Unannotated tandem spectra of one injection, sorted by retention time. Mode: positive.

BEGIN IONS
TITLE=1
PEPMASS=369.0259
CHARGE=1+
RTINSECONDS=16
84.0445 2
84.0807 2
86.0965 10
104.1071 2
146.9819 10
162.9559 25
169.9861 2
184.0735 2
185.0764 2
196.8781 1
201.9339 2
203.9313 6
205.9289 3
206.0556 16
212.8523 1
222.0295 100
223.0331 3
256.0162 2
END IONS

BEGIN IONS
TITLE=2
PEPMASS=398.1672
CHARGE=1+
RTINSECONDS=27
71.0607 5
77.0058 4
110.0713 6
118.0322 17
130.0322 4
142.0862 3
147.0227 3
147.0588 100
148.0627 3
149.0744 18
151.9836 20
181.0463 2
197.0414 5
205.0468 4
251.0517 4
268.0784 81
269.0809 5
380.1313 22
END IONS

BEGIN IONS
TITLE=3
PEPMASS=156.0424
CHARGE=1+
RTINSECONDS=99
53.9395 4
72.9374 73
74.0967 16
90.9478 28
108.9582 8
113.9638 100
114.9653 6
115.9641 13
116.9662 2
126.9561 2
130.0630 14
131.9742 58
132.9583 6
132.9787 9
133.9747 6
141.9599 3
144.9658 3
156.0423 88
END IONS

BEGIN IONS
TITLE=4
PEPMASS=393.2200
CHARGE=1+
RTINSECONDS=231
331.1878 1
357.2034 2
375.2146 29
376.2175 3
393.2251 100
END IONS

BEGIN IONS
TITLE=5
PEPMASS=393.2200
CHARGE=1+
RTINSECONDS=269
59.0634 1
85.0126 1
91.9294 1
149.0232 1
207.0999 1
303.1917 2
331.1883 2
332.8283 1
349.2005 1
357.2018 5
375.2146 21
376.2165 1
393.2248 100
END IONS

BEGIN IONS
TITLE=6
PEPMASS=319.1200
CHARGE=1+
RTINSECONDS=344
131.0003 29
140.9841 32
143.0001 20
155.0005 26
157.0161 19
169.0156 31
174.9906 44
181.0160 24
185.0108 50
189.0056 72
191.0362 35
193.0527 31
201.0055 29
203.0207 45
209.0117 17
219.0678 18
301.1470 19
319.1209 100
END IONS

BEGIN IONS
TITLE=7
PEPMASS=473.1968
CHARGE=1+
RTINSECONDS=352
78.9990 2
83.0533 2
87.8687 2
91.9295 2
136.9314 3
154.9416 16
172.9529 35
190.9633 11
210.9682 21
212.9842 3
228.9783 25
246.9896 4
319.1951 25
337.2054 36
455.1879 25
456.1883 3
473.1976 100
END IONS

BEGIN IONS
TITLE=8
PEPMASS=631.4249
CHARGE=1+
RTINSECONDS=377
86.0965 2
104.1070 2
185.1001 1
317.1788 31
318.1841 1
324.8754 1
335.1539 4
335.1893 100
336.1937 9
353.2013 20
354.2053 1
358.2066 4
END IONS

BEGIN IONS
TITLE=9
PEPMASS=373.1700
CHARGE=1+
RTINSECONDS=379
55.9349 6
72.9377 6
90.9478 5
151.9768 7
155.9872 3
165.9712 7
275.0735 5
284.1237 5
289.0884 6
303.1038 7
330.1297 20
331.1386 16
332.1430 100
333.1496 34
347.7250 3
350.1644 4
351.1619 6
373.1682 4
END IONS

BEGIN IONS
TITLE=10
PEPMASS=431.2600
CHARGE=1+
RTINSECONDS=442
67.0545 4
81.0700 12
91.9534 2
95.0853 4
95.9100 3
112.9998 49
165.0231 3
169.0262 100
222.1594 4
224.0439 3
343.2785 3
389.4058 4
END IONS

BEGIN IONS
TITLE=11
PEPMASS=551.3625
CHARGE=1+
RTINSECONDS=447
55.9349 100
71.9296 29
72.9374 61
73.9452 21
90.9476 75
108.9582 28
113.9762 43
123.9453 22
125.9610 25
128.9635 24
129.9713 31
131.9869 60
142.0074 20
151.9769 59
185.9973 37
282.1275 59
301.1451 33
319.1573 33
END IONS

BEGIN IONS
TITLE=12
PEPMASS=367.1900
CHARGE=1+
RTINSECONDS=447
116.9719 48
116.9842 25
131.0002 25
143.0001 18
145.0159 32
158.9950 35
173.0107 85
174.9900 73
177.0056 53
181.0522 25
185.0102 18
187.0258 18
189.0053 70
191.0207 23
203.0207 21
303.1459 100
321.1567 85
339.1675 30
END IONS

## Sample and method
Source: Mus musculus
Mass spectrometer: Q Exactive
Preparation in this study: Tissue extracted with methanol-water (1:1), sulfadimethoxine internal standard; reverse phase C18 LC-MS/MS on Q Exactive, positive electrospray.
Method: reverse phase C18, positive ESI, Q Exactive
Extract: methanol-water (1:1)
Material: jejunum
Project: ABX 3D Mouse Plates 1-16
